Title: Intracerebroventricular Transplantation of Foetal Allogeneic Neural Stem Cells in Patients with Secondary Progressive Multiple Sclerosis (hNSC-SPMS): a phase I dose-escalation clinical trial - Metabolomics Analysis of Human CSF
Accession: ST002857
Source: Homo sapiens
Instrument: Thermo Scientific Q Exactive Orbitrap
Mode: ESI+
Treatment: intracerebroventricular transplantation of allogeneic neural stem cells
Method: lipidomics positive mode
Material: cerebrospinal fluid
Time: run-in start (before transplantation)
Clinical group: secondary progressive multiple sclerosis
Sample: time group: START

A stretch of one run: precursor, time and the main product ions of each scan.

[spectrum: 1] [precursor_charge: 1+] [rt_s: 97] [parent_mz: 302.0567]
# m/z|intensidade
302.0592|100
286.0290|7
284.0463|7
226.0453|6
56.0425|5
END

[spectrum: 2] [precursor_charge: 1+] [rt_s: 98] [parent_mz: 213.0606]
# m/z|intensidade
171.0467|28
171.0315|100
171.0142|72
81.0975|27
54.9398|18
END

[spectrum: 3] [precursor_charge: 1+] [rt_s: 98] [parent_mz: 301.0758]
# m/z|intensidade
299.0625|21
287.0254|50
285.0280|60
283.0488|47
225.0426|100
223.0635|64
203.9327|16
174.9612|13
124.9289|15
91.0580|19
72.9637|14
END

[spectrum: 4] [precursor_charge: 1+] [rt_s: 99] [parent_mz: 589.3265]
# m/z|intensidade
577.1926|28
417.2026|26
397.3229|20
120.0781|20
59.0613|100
END

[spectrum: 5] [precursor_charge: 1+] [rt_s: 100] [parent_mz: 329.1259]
# m/z|intensidade
227.0221|100
209.9474|25
189.9871|30
129.0185|58
104.9927|79
82.0175|27
END

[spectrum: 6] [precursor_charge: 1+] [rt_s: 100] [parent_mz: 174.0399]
# m/z|intensidade
169.0348|100
145.7332|31
91.3037|24
91.1825|25
89.7760|28
81.3558|26
71.5719|23
68.9382|22
58.2053|22
55.4825|24
54.1363|22
END

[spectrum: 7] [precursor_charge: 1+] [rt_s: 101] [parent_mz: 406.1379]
# m/z|intensidade
361.2520|97
180.6971|98
154.9252|92
121.5148|100
107.4027|97
94.1253|81
51.7565|62
50.7286|84
END

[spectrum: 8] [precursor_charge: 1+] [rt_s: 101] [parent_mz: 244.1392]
# m/z|intensidade
184.0815|3
179.0763|71
179.0526|3
161.0659|81
160.0455|38
142.0349|56
137.0296|62
119.0192|100
101.0086|11
END

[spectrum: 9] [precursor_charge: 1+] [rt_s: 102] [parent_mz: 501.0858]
# m/z|intensidade
468.3640|96
239.8145|100
81.0794|92
67.0298|70
END

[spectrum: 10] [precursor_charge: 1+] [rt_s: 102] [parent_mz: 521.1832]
# m/z|intensidade
442.1386|8
299.0600|16
249.2375|8
103.1378|6
75.9116|6
59.0613|100
END

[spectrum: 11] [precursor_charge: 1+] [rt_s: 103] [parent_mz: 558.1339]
# m/z|intensidade
418.9931|11
404.9427|20
377.2306|4
168.2164|4
91.0580|100
80.8759|4
73.0475|16
END

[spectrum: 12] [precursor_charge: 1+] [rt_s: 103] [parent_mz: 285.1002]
# m/z|intensidade
268.9765|6
248.1547|4
245.0322|3
229.0017|5
227.0405|72
227.0211|21
226.0433|8
225.0617|37
225.0427|100
105.8512|3
END

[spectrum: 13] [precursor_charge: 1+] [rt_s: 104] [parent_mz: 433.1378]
# m/z|intensidade
408.8656|21
392.1192|22
359.0288|31
344.9752|23
278.1241|19
142.0363|20
91.0579|100
END

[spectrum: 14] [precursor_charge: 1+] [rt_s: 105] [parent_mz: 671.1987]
# m/z|intensidade
519.3718|18
430.1400|21
347.9192|18
276.0493|18
112.0512|18
97.9263|18
59.0613|100
END

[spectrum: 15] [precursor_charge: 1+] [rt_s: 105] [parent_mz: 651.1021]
# m/z|intensidade
315.3228|100
250.7886|78
213.7786|73
102.0209|90
88.0296|60
64.9885|68
64.9017|58
END

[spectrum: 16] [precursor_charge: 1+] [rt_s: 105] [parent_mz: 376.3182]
# m/z|intensidade
376.3184|73
319.1668|41
210.9522|38
209.1177|64
191.1071|100
190.9908|28
135.0804|72
91.0586|31
END

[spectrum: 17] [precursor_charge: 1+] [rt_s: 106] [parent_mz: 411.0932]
# m/z|intensidade
411.0941|100
197.0101|16
137.8584|18
98.8784|18
78.0184|18
72.9247|15
58.9288|15
END

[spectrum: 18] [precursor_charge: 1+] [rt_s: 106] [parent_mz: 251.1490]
# m/z|intensidade
209.1023|21
169.0348|4
167.0555|100
149.0447|10
135.0805|3
END

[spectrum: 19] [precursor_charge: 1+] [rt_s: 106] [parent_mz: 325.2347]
# m/z|intensidade
302.0598|100
272.9788|46
258.1852|49
106.8635|46
97.8566|44
94.8755|39
90.9261|39
76.8869|42
END

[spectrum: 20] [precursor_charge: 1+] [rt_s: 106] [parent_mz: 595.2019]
# m/z|intensidade
434.9778|100
221.8731|93
219.0405|81
149.1236|83
END

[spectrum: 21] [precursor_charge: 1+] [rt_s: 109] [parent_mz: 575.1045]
# m/z|intensidade
452.7605|100
182.0621|65
113.0259|90
74.9321|76
END

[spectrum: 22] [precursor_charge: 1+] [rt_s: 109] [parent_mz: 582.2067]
# m/z|intensidade
537.0923|100
244.0972|86
126.9893|87
111.0008|79
109.9176|83
62.9826|84
57.0413|79
END

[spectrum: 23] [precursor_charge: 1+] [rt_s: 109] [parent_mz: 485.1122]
# m/z|intensidade
485.1129|100
365.6818|4
354.8150|4
62.0694|3
END

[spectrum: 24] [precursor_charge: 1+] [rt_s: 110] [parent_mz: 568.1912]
# m/z|intensidade
354.3098|58
223.0645|100
167.9951|61
95.9882|57
END

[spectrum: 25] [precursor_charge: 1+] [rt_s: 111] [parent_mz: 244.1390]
# m/z|intensidade
240.0180|3
228.0396|19
226.0613|6
202.0921|6
184.0826|4
179.0762|68
161.0658|87
160.0453|29
142.0349|76
137.0295|81
124.0244|4
119.0192|100
101.0090|9
90.0941|3
END

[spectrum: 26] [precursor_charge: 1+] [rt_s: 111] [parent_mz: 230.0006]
# m/z|intensidade
87.0416|93
71.0721|95
62.9641|100
END

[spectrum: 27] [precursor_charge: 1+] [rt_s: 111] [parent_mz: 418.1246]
# m/z|intensidade
358.0700|100
327.6768|30
229.9691|28
209.1174|49
191.1071|60
147.1905|26
91.0580|62
73.0479|25
END

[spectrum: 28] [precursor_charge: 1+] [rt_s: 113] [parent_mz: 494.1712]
# m/z|intensidade
387.2367|93
355.4446|98
319.7229|100
118.4485|93
59.8060|76
END

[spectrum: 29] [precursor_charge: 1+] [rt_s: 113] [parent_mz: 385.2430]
# m/z|intensidade
360.6921|21
278.8120|20
212.0892|20
175.0452|100
155.0771|22
END

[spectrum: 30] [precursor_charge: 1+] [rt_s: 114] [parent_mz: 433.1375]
# m/z|intensidade
363.0243|20
362.0240|18
356.3293|15
346.9746|19
316.2545|16
223.7780|17
167.0546|20
103.1020|15
91.0578|100
75.0496|14
73.9893|15
END

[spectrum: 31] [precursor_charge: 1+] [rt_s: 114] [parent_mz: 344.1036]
# m/z|intensidade
302.0589|100
301.0603|16
111.9563|5
50.0391|5
END

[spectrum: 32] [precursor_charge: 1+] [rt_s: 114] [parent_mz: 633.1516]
# m/z|intensidade
490.4034|100
459.0227|87
311.6848|86
291.8821|97
277.8984|87
253.8098|81
54.9073|63
END

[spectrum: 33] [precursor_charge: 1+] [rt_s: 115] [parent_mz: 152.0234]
# m/z|intensidade
116.1879|85
115.2411|85
107.2603|100
77.4057|92
62.2551|83
58.7122|79
54.1381|70
END

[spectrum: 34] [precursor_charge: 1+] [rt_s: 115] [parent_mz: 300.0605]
# m/z|intensidade
300.0623|100
286.0285|12
284.0271|7
282.0521|5
269.9987|3
226.0980|1
91.0579|3
83.8841|1
73.0477|1
END

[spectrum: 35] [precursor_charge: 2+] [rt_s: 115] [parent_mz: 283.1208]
# m/z|intensidade
301.0592|17
285.0086|3
227.0220|12
225.0427|100
223.0635|59
END

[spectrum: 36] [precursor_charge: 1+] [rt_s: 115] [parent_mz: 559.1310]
# m/z|intensidade
559.1319|100
387.9744|7
273.8839|4
134.9611|5
113.9431|5
96.1085|6
91.0580|9
59.0602|4
END

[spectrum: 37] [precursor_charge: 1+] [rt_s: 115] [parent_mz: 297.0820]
# m/z|intensidade
283.0301|100
281.0510|27
266.9985|20
265.0193|5
225.0426|12
91.0580|18
73.0476|12
END

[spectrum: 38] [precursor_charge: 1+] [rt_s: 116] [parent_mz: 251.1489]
# m/z|intensidade
209.1023|20
169.0346|4
167.0554|100
149.0448|13
END

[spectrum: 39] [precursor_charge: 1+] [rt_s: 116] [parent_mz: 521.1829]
# m/z|intensidade
346.9759|7
317.9842|4
301.0592|26
300.0616|8
299.0612|22
247.1780|4
167.0555|20
97.8889|4
91.0580|19
81.1163|3
59.0613|100
END

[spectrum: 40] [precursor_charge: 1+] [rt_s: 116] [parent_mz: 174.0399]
# m/z|intensidade
169.0347|100
164.5823|31
127.7539|32
116.8933|32
104.1958|30
76.4335|29
54.9878|26
END

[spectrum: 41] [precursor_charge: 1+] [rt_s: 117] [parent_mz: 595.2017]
# m/z|intensidade
59.0613|100
END

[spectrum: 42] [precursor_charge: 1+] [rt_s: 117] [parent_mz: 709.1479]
# m/z|intensidade
709.1460|100
510.2752|42
430.8382|41
312.8112|34
81.0781|31
END

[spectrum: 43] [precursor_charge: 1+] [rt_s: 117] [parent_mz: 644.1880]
# m/z|intensidade
520.4836|98
153.1526|100
91.0578|91
84.0030|84
56.9976|69
55.9953|64
END

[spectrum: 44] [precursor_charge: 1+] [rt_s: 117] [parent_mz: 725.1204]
# m/z|intensidade
677.5267|97
631.3841|100
430.3358|96
290.0922|87
194.9414|82
119.9319|76
71.8893|66
68.8871|77
END

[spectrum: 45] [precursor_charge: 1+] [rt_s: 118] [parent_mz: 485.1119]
# m/z|intensidade
485.1123|100
343.2044|2
112.9338|2
59.0001|1
END

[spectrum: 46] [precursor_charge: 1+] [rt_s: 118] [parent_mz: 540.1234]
# m/z|intensidade
488.3371|18
418.9926|57
358.0672|39
299.0604|20
287.0083|27
285.0096|24
258.8240|19
225.0618|16
225.0418|18
223.0640|20
190.0029|14
187.1033|14
167.0557|27
91.0581|100
73.0476|29
70.9749|12
51.9346|12
END

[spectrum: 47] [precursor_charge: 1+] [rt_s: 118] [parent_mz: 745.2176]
# m/z|intensidade
642.1956|21
528.8460|27
200.7716|20
59.0614|100
END

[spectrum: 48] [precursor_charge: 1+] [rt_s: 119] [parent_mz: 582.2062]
# m/z|intensidade
538.8162|80
401.7736|100
208.8948|91
134.9588|88
123.8334|87
END

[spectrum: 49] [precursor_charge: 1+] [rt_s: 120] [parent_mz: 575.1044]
# m/z|intensidade
380.6110|100
379.8696|86
295.8553|82
165.7011|89
92.1610|93
70.7284|81
64.2891|61
60.4341|70
53.8795|73
53.0927|60
50.6673|63
END

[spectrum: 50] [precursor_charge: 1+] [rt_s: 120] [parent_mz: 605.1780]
# m/z|intensidade
509.9956|85
430.1054|91
399.3598|94
377.5295|83
288.4500|86
232.4206|85
194.5312|82
165.6315|87
121.2398|77
91.8475|81
73.8280|100
70.1542|71
60.7318|71
56.6077|73
END

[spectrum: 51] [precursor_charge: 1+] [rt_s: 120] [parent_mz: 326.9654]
# m/z|intensidade
314.9107|38
227.0224|41
225.0426|100
68.0323|33
END

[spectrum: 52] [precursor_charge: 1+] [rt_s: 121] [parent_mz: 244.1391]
# m/z|intensidade
184.0815|5
179.0763|82
161.0659|95
160.0454|32
142.0350|72
137.0294|70
119.0192|100
101.0091|10
97.1026|3
END

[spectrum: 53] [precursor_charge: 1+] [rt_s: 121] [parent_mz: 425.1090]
# m/z|intensidade
425.1079|100
378.2598|34
352.3067|34
218.7222|33
77.2053|30
64.2443|28
61.2086|27
53.1984|34
50.3252|25
END

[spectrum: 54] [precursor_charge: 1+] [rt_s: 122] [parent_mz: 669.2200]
# m/z|intensidade
59.0613|100
END

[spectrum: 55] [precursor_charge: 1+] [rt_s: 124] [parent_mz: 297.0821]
# m/z|intensidade
283.0303|100
281.0506|30
266.9989|21
265.0185|4
256.2629|6
237.0787|4
225.0417|15
91.0580|22
73.0475|11
END

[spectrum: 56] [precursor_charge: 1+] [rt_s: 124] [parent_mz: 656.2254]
# m/z|intensidade
527.9570|100
482.5679|95
392.3971|91
281.1881|84
129.0117|84
END

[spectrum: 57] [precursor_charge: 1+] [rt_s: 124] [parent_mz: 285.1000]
# m/z|intensidade
268.9780|12
229.0208|7
229.0011|5
227.0408|56
227.0213|21
226.0438|5
225.0623|21
225.0425|100
END

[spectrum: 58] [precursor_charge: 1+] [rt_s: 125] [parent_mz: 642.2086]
# m/z|intensidade
486.9091|100
323.7146|92
283.2704|83
272.2051|88
70.0990|81
END

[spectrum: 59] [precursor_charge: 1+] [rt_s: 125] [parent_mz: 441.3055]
# m/z|intensidade
435.5314|41
361.9953|39
298.2825|40
223.0346|34
175.0452|100
164.9836|35
102.0564|29
95.1089|28
93.9479|28
56.0379|27
END

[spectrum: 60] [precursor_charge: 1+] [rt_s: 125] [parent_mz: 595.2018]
# m/z|intensidade
299.0614|3
91.0579|7
59.0613|100
END

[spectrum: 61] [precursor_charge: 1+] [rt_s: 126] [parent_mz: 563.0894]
# m/z|intensidade
420.4771|100
254.2533|93
163.1603|80
118.9895|81
116.1331|94
97.8949|74
91.8623|75
88.9045|82
58.9454|74
END

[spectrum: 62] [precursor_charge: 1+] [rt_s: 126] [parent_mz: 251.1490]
# m/z|intensidade
228.0232|6
209.1020|27
167.0555|100
149.0452|10
135.0805|12
END

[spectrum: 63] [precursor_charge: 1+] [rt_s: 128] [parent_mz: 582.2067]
# m/z|intensidade
244.8435|77
225.2422|77
170.1491|100
79.9690|73
77.9709|67
END
